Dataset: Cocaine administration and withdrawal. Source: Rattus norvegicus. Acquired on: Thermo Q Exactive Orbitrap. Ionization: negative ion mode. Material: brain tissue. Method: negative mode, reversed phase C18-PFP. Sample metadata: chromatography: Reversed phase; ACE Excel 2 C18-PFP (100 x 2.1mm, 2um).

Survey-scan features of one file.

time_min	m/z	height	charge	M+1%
5.93	298.3	6.2e3	-	-
5.94	662.7	4.3e4	-	-
5.94	634.7	3.4e4	-	-
5.94	173.0	2.1e4	-	-
5.94	966.0	1.9e4	-	-
5.94	278.4	1.8e4	-	-
5.94	964.7	1.6e4	-	-
5.94	382.3	1.5e4	-	-
5.94	775.7	1.3e4	-	-
5.94	652.7	1.2e4	-	-
5.94	682.7	1.2e4	-	-
5.94	578.5	1.1e4	-	-
5.94	730.7	1.1e4	-	-
5.94	951.7	9.9e3	-	-
5.94	974.2	7.5e3	-	-
5.94	183.1	6.9e3	-	-
5.94	555.5	4.7e4	-	-
5.94	400.3	4.6e4	-	-
5.94	833.6	3.6e4	-	-
5.94	639.5	3.6e4	-	-
5.94	368.4	3.4e4	-	-
5.94	904.2	2.6e4	-	-
5.94	540.2	2.5e4	-	-
5.94	500.1	2.4e4	-	-
5.94	460.5	2.1e4	-	-
5.94	719.6	2.1e4	-	-
5.94	827.6	1.7e4	-	-
5.94	358.4	1.6e4	-	-
5.94	653.7	1.4e4	-	-
5.94	837.5	1.1e4	-	-
5.94	476.5	1.1e4	-	-
5.94	638.0	1.0e4	-	-
5.94	988.6	1.0e4	-	-
5.94	316.5	9.9e3	-	-
5.94	324.4	9.4e3	-	-
5.94	591.9	8.6e3	-	-
5.94	991.6	8.0e3	-	-
5.94	704.7	7.8e3	-	-
5.94	799.6	7.7e3	-	-
5.94	137.1	6.8e3	-	-
